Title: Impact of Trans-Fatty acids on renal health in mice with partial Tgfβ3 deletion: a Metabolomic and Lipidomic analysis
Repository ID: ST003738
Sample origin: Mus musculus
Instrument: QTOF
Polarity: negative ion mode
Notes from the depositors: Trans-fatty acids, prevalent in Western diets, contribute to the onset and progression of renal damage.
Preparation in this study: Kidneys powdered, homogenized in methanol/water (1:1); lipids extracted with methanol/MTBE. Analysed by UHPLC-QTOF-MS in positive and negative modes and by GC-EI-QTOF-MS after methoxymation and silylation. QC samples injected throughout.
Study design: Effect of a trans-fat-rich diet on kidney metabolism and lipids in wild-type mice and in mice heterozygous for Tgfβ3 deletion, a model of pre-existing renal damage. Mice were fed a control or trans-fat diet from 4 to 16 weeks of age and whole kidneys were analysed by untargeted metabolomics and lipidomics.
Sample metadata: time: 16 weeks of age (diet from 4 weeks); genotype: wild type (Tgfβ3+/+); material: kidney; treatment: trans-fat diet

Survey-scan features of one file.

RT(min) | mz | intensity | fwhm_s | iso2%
6.26 | 117.933 | 1.1e3 | 258 | -
6.28 | 575.126 | 1.3e3 | 14 | -
6.30 | 474.193 | 3.3e3 | 14 | -
6.30 | 622.248 | 2.0e3 | 10 | -
6.30 | 810.494 | 1.5e3 | 50 | -
6.30 | 327.957 | 1.1e3 | 10 | -
6.31 | 221.970 | 1.2e3 | 6 | -
6.31 | 546.122 | 1.0e3 | 12 | -
6.33 | 258.916 | 1.1e3 | 82 | -
6.41 | 378.081 | 1.2e3 | 249 | -
6.41 | 255.944 | 1.2e3 | 82 | -
6.50 | 336.864 | 1.3e3 | 21 | -
6.50 | 236.968 | 1.2e3 | 12 | -
6.51 | 256.934 | 1.5e3 | 292 | -
6.58 | 255.945 | 1.2e3 | 10 | -
6.60 | 336.860 | 1.5e3 | 25 | -
6.63 | 176.979 | 1.4e3 | 139 | -
6.65 | 119.010 | 1.0e3 | 13 | -
6.66 | 292.987 | 1.0e3 | 16 | -
6.68 | 429.048 | 3.1e3 | 471 | -
6.71 | 726.113 | 1.0e3 | 60 | -
6.73 | 244.972 | 1.8e3 | 373 | -
6.80 | 221.970 | 1.5e3 | 8 | -
6.80 | 158.892 | 1.0e3 | 285 | -
6.81 | 207.975 | 1.2e3 | 267 | -
6.83 | 235.926 | 2.1e3 | 20 | -
6.86 | 336.859 | 1.7e3 | 10 | -
6.90 | 256.012 | 1.1e3 | 143 | -
6.95 | 236.968 | 1.1e3 | 9 | -
6.96 | 430.047 | 1.3e3 | 424 | -
6.96 | 119.010 | 1.1e3 | 25 | -
7.00 | 327.958 | 1.4e3 | 23 | -
7.01 | 828.538 | 1.7e3 | 69 | -
7.03 | 239.905 | 2.0e3 | 166 | -
7.03 | 292.983 | 1.2e3 | 11 | -
7.05 | 413.003 | 2.1e3 | 425 | -
7.05 | 299.026 | 1.0e3 | 229 | -
7.06 | 183.923 | 1.1e3 | 147 | -
7.08 | 188.948 | 1.1e3 | 91 | -
7.08 | 518.039 | 1.0e3 | 297 | -
7.10 | 832.534 | 1.5e3 | 37 | -
7.11 | 144.943 | 1.4e3 | 81 | -
7.13 | 834.548 | 1.8e3 | 34 | -
7.20 | 192.932 | 1.2e3 | 62 | -
7.23 | 256.953 | 1.5e3 | 148 | -
7.28 | 225.003 | 1.2e3 | 124 | -
7.36 | 292.981 | 1.1e3 | 16 | -
7.36 | 218.885 | 1.1e3 | 14 | -
7.38 | 534.021 | 2.3e3 | 385 | -
7.38 | 150.915 | 1.5e3 | 343 | -
7.40 | 327.965 | 1.1e3 | 22 | -
7.41 | 813.512 | 1.2e3 | 29 | -
7.41 | 504.027 | 1.0e3 | 144 | -
7.45 | 772.512 | 1.3e3 | 35 | -
7.45 | 183.010 | 1.1e3 | 238 | -
7.50 | 812.508 | 2.3e3 | 32 | -
7.50 | 814.522 | 1.7e3 | 67 | -
7.51 | 173.871 | 3.1e3 | 660 | -
7.53 | 253.999 | 1.1e3 | 40 | -
7.58 | 335.862 | 1.0e3 | 212 | -
7.63 | 357.027 | 2.1e3 | 480 | -
7.63 | 810.496 | 1.0e3 | 20 | -
7.66 | 430.007 | 2.8e3 | 463 | -
7.70 | 736.518 | 1.9e3 | 13 | -
7.70 | 816.536 | 1.2e3 | 79 | -
7.71 | 355.987 | 2.2e3 | 466 | -
7.71 | 118.942 | 1.2e3 | 272 | -
7.71 | 258.916 | 1.2e3 | 54 | -
7.71 | 207.920 | 1.2e3 | 140 | -
7.73 | 756.483 | 1.6e3 | 21 | -
7.73 | 221.975 | 1.4e3 | 18 | -
7.80 | 770.498 | 1.4e3 | 49 | -
7.80 | 99.945 | 1.2e3 | 45 | -
7.81 | 371.958 | 1.1e3 | 231 | -
7.83 | 152.902 | 1.2e3 | 7 | -
7.85 | 860.563 | 1.6e3 | 56 | -
7.86 | 465.920 | 1.4e3 | 237 | -
7.86 | 726.117 | 1.2e3 | 93 | -
7.93 | 208.983 | 1.2e3 | 61 | -
7.95 | 371.005 | 1.1e3 | 236 | -
7.96 | 858.548 | 1.6e3 | 76 | -
7.98 | 221.970 | 1.4e3 | 15 | -
8.00 | 356.030 | 3.2e3 | 482 | -
8.00 | 433.969 | 1.4e3 | 427 | -
8.03 | 451.970 | 1.2e3 | 186 | -
8.05 | 119.010 | 1.1e3 | 23 | -
8.05 | 327.962 | 1.1e3 | 10 | -
8.08 | 221.975 | 1.3e3 | 8 | -
8.10 | 401.975 | 1.3e3 | 234 | -
8.10 | 218.885 | 1.3e3 | 47 | -
8.10 | 368.006 | 1.3e3 | 181 | -
8.11 | 256.935 | 1.8e3 | 147 | -
8.13 | 330.954 | 2.4e3 | 151 | -
8.15 | 237.020 | 1.2e3 | 150 | -
8.18 | 744.048 | 2.1e3 | 190 | -
8.18 | 363.928 | 1.3e3 | 127 | -
8.18 | 292.985 | 1.1e3 | 8 | -
8.20 | 461.004 | 1.1e3 | 173 | -
8.21 | 835.557 | 1.0e3 | 12 | -
8.23 | 1019.957 | 2.1e3 | 489 | -
